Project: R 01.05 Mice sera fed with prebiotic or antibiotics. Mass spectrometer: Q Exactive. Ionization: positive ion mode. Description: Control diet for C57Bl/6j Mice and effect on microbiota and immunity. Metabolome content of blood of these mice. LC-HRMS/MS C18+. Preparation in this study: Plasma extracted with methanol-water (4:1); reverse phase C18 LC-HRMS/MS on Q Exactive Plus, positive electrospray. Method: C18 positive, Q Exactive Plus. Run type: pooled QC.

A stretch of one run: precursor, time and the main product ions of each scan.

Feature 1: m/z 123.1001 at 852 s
M/Z: 80.0583 82.0659 83.0611 123.1001
norm. int.: 8 12 26 1000

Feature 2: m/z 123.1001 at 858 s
M/Z: 55.9642 62.9448 69.0950 80.0579 82.0657 83.0610 123.1001
norm. int.: 5 6 8 7 7 15 1000

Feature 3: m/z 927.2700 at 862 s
M/Z: 73.0478 91.0582 92.0577 92.0619 93.0552 114.0740 149.0454 167.0558 225.0435 226.0442 268.9778 285.0090 286.0109 287.0087 299.0620 300.0643 301.0605 355.0718 356.0719 357.0683 359.0270 360.0298 361.0277 371.1010 372.1032 373.0999 446.1222 447.1208
norm. int.: 288 1000 56 45 97 341 59 125 109 58 55 138 96 73 106 65 64 46 46 42 58 44 42 78 70 65 44 46

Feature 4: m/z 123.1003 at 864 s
M/Z: 82.0531 83.0611 123.1003
norm. int.: 7 20 1000

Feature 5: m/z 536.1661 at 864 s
M/Z: 57.0707 61.0114 62.9906 73.0477 91.0581 114.0738 149.0455 167.0558 190.0720 225.0436 239.0956 266.9995 269.1385 281.0515 283.0305 299.0624 344.9776 359.0282 503.1087 519.1395 536.1664
norm. int.: 40 54 53 464 968 314 264 631 70 193 101 149 45 134 253 1000 346 60 114 198 899

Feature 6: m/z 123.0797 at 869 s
M/Z: 60.1713 68.6512 83.0612
norm. int.: 488 1000 701

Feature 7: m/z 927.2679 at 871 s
M/Z: 73.0476 91.0579 92.0569 93.0547 114.0736 167.0557 225.0431 226.0434 268.9776 285.0078 286.0105 287.0082 299.0611 300.0627 355.0691 356.0710 357.0629 359.0295 360.0280 361.0244 371.0997 372.1030 373.0993 431.0895 432.0862 445.1195 446.1194 447.1181
norm. int.: 316 1000 50 98 310 105 136 53 57 138 90 74 140 66 62 54 49 64 59 74 100 100 75 54 50 59 67 69

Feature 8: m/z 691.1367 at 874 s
M/Z: 51.0515 56.0440 57.0706 67.0549 91.0579 137.1475 149.0779 184.0738 228.0436 438.3598 482.2802 489.1989 691.1379
norm. int.: 36 38 131 78 70 44 42 51 43 43 43 49 1000

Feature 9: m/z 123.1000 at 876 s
M/Z: 82.0532 83.0609 123.1000
norm. int.: 32 13 1000

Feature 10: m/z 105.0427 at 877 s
M/Z: 50.9579 54.0330 64.0165 80.0256
norm. int.: 64 57 1000 66

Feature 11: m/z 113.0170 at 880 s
M/Z: 58.0659 69.0705 79.0550 83.0609 84.0892 96.0806
norm. int.: 1000 264 292 907 453 363

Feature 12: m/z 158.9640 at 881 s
M/Z: 57.0705 69.0633 72.0450 90.9772 102.0922 105.0515 112.1305 114.0552 117.9599
norm. int.: 25 37 156 1000 37 22 23 45 24

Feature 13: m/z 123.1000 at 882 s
M/Z: 82.0531 82.0656 83.0608 123.1000
norm. int.: 73 11 20 1000

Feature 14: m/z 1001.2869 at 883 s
M/Z: 62.9903 73.0474 75.0267 79.0216 87.8673 91.0579 92.0573 93.0375 93.0546 114.0735 149.0449 167.0557 223.0654 225.0429 268.9776 269.9780 283.0294 285.0101 286.0105 287.0071 299.0610 300.0630 355.0676 357.0675 359.0282 371.1002 372.1015 445.1149
norm. int.: 42 222 42 49 43 1000 106 42 95 263 78 97 42 135 58 54 43 109 49 44 125 98 52 45 74 88 64 63

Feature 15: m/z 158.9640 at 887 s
M/Z: 69.0623 72.0451 90.9772 97.8804 102.0921 117.9601 120.0651
norm. int.: 41 86 1000 25 31 29 25

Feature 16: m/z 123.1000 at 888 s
M/Z: 80.0583 82.0530 82.0658 83.0611 123.1002
norm. int.: 8 5 9 19 1000

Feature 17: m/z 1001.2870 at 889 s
M/Z: 73.0474 91.0580 92.0570 92.0620 114.0736 149.0446 167.0550 169.0520 225.0432 258.9993 285.0100 286.0098 287.0068 299.0620 302.0607 355.0665 357.0671 360.0250 361.0260 371.1003 373.0980 430.0857 503.1098
norm. int.: 299 1000 49 50 258 38 104 43 105 41 122 106 65 157 50 64 51 49 59 104 103 48 49

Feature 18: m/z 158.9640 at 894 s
M/Z: 69.1022 72.0451 72.0815 90.9772
norm. int.: 27 110 40 1000

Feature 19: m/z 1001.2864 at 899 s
M/Z: 73.0476 81.0009 91.0579 92.0570 93.0552 114.0734 149.0453 167.0560 213.1246 225.0426 226.0427 239.0957 245.1933 283.0281 285.0100 286.0105 299.0620 300.0593 358.0670 359.0291 360.0299 361.0269 371.1017 372.1020 373.0997 446.1211 447.1191 448.1213
norm. int.: 291 51 1000 65 45 262 86 125 47 161 47 50 45 53 179 78 132 47 46 93 55 86 78 68 114 54 63 53

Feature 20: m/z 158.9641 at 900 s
M/Z: 72.0452 90.9772 102.0917 114.0555 124.8332 131.0804
norm. int.: 104 1000 23 22 19 26

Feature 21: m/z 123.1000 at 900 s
M/Z: 82.0532 83.0611 108.0768 123.1001
norm. int.: 169 29 7 1000

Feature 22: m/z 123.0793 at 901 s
M/Z: 82.0530 82.0656 83.0610
norm. int.: 1000 258 677

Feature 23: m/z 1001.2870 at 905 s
M/Z: 73.0476 79.0216 91.0579 92.0572 114.0737 167.0556 201.2281 225.0434 226.0432 266.9999 268.9787 277.2016 283.0287 285.0095 286.0095 287.0076 299.0614 300.0618 301.0592 326.1255 355.0662 356.0694 359.0284 360.0275 371.1006 372.1020 446.1216 550.6093
norm. int.: 285 46 1000 61 338 117 32 110 53 49 87 32 70 107 60 49 137 64 88 31 51 58 62 50 38 86 60 39

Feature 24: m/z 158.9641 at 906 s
M/Z: 72.0452 72.0816 90.9772 133.8719 157.0820
norm. int.: 101 36 1000 21 18

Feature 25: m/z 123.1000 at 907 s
M/Z: 69.0617 80.0583 82.0533 83.0611 123.1002
norm. int.: 10 7 21 23 1000

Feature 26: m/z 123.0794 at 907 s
M/Z: 80.0583 82.0532 83.0609 91.0695
norm. int.: 293 1000 497 160

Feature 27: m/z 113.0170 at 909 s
M/Z: 54.0347 58.0658 83.0611 84.0894
norm. int.: 213 157 1000 78

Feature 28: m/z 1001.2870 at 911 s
M/Z: 68.9020 73.0476 91.0579 92.0570 93.0548 114.0738 115.0729 149.0455 167.0560 223.0636 225.0420 268.9766 285.0087 286.0092 287.0092 299.0621 300.0631 301.0587 355.0700 357.0660 359.0302 360.0303 361.0277 371.1000 372.1019 373.1007 445.1169 910.5323
norm. int.: 48 213 1000 52 83 297 40 50 159 64 158 66 161 75 56 102 51 77 54 67 60 50 48 119 94 62 42 40

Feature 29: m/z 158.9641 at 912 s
M/Z: 72.0453 90.9773 124.0959
norm. int.: 87 1000 16

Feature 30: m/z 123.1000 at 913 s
M/Z: 69.0617 82.0532 83.0610 108.0769 123.1002
norm. int.: 7 95 17 6 1000

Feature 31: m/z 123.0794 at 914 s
M/Z: 80.0580 82.0532 82.0658 83.0609
norm. int.: 238 1000 359 700

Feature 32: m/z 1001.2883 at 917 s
M/Z: 68.9027 73.0477 91.0581 93.0547 114.0738 167.0557 214.7935 223.0645 225.0430 226.0443 268.9780 285.0083 286.0117 287.0071 299.0622 299.7128 300.0634 301.0620 355.0704 359.0310 360.0320 361.0266 371.1026 372.1013 373.0945 445.1214 446.1169 447.1172
norm. int.: 52 226 1000 82 298 146 38 53 111 43 68 168 70 62 142 39 82 43 85 62 43 43 111 96 51 47 59 60

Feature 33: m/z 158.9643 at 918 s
M/Z: 58.0660 72.0452 90.9773 102.0915
norm. int.: 22 61 1000 15

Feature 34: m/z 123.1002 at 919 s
M/Z: 79.0547 80.0580 82.0533 82.0740 83.0566 83.0610 123.1001
norm. int.: 5 7 281 5 6 29 1000

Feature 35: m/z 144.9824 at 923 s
M/Z: 62.9299 69.0772 72.0887 103.9561 115.0418 119.8920 121.9665 144.9825
norm. int.: 587 37 33 141 29 25 1000 219

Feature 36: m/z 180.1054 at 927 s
M/Z: 50.9947 57.9357 60.0817 68.0061 72.9382 88.0218 96.9958 115.0064 116.9725 120.0114 139.9883 180.1053
norm. int.: 12 36 336 51 13 13 338 20 112 77 95 1000

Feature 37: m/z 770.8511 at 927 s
M/Z: 90.9774 109.9245 149.1024 158.9645 226.9520 226.9732 430.9133 498.9024 522.7554 555.4844 566.8918 634.8764 702.8627
norm. int.: 1000 19 21 328 434 36 22 110 16 20 46 86 37

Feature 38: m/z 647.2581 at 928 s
M/Z: 90.9775 112.9148 138.8479 142.9385 164.9209 232.9086 233.2569 647.2574
norm. int.: 52 28 24 185 1000 348 26 281

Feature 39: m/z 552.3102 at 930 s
M/Z: 90.9772 142.9388 216.0943 230.2495 334.2115 511.2855 552.3062
norm. int.: 63 1000 45 46 44 402 96

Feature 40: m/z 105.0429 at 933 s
M/Z: 54.2735 59.1527 64.0167 65.8408 67.8613 79.8691 89.3277 96.7230
norm. int.: 53 58 1000 61 234 63 59 71

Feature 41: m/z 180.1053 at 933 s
M/Z: 57.9357 60.0817 78.9858 96.9958 98.9620 113.9642 115.0062 116.9724 120.0116 139.9882 148.9623 155.9747 156.9751 171.9777 180.1054
norm. int.: 281 267 24 304 110 25 24 1000 57 644 49 13 20 32 943

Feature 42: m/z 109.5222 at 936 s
M/Z: 68.8415 71.9413
norm. int.: 1000 829

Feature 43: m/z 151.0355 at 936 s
M/Z: 57.9357 68.9830 69.9942 78.9996 82.0145 86.9934 87.0046 88.0050 97.0103 98.0142 98.9618 100.0250 105.0040 106.0155 110.0093 111.0208 112.9673 113.9643 115.9646 116.9725 118.0356 120.0261 128.0197 133.9750 138.9804 139.9883 146.0298 151.0353
norm. int.: 32 20 21 60 23 35 17 569 346 24 29 69 33 20 27 659 56 50 1000 148 19 40 124 302 271 68 18 32

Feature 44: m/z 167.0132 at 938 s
M/Z: 51.9409 67.9358 83.9306 84.9307 84.9383 84.9605 85.9462 102.9488 102.9709 103.9566 117.9599 118.9436 119.9515 120.9591 120.9819 125.9646 125.9868 126.9727 128.9515 140.9516 140.9753 141.9594 142.9675 143.9674 143.9759 143.9971 144.9830 146.9749
norm. int.: 113 237 99 45 333 1000 122 362 125 64 70 113 50 34 39 668 61 147 39 208 159 37 101 169 100 64 86 35

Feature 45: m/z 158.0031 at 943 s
M/Z: 55.9354 58.0661 72.9379 74.9387 76.9338 78.9978 88.9692 90.9486 94.9442 97.0083 106.9926 112.1128 115.9646 116.9679 117.9599 120.0243 125.0030 125.9616 128.9512 130.0085 133.9758 135.9457 135.9706 141.0187 146.9622 148.0190 153.9562 158.0031
norm. int.: 368 14 71 23 47 160 25 26 14 709 476 13 26 18 74 97 1000 34 92 142 15 52 19 25 59 172 26 29

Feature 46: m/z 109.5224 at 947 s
M/Z: 54.6164 56.7961 72.9380 87.0049 102.9753
norm. int.: 260 297 1000 882 281

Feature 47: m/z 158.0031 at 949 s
M/Z: 55.9354 60.9876 70.9586 71.9303 72.9380 74.9385 76.9339 78.9978 88.9692 89.9406 90.9486 97.0083 106.9925 107.9511 113.9640 115.9647 116.9613 117.9601 120.0240 125.0030 125.9612 128.9511 130.0084 135.9458 146.9617 148.0186 153.9560 158.0037
norm. int.: 439 19 19 27 80 22 31 161 21 18 35 645 486 28 21 28 17 49 64 1000 42 114 71 64 84 106 57 30

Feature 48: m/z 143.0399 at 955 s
M/Z: 78.9979 79.0532 80.8970 93.1276 97.0082 111.8790 120.0242
norm. int.: 176 113 94 107 338 103 1000

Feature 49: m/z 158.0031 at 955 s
M/Z: 55.9354 70.9587 71.9302 72.9381 73.9460 74.9381 76.9338 78.9978 88.9691 89.9406 90.9486 97.0083 106.9926 107.9511 115.9646 117.9601 120.0240 123.9456 125.0030 125.9613 128.9511 130.0083 135.9458 135.9701 146.9616 148.0185 153.9561 158.0034
norm. int.: 683 24 32 105 15 31 37 144 62 21 52 631 444 30 25 50 38 15 1000 44 182 59 102 18 117 88 65 27

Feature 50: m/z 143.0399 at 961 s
M/Z: 97.0084 102.0135 115.8923 120.0240
norm. int.: 268 132 104 1000

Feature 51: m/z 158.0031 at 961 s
M/Z: 55.9354 70.9587 71.9302 72.9380 74.9383 76.9338 78.9979 88.9692 89.9405 90.9485 97.0083 105.9354 106.9925 107.9512 113.9644 117.9599 120.0241 123.9462 125.0030 125.9615 128.9512 130.0079 135.9457 141.0191 146.9615 148.0189 153.9559 158.0036
norm. int.: 750 25 27 114 19 26 163 69 23 84 622 25 477 50 19 44 39 16 1000 72 236 35 112 16 174 65 84 30
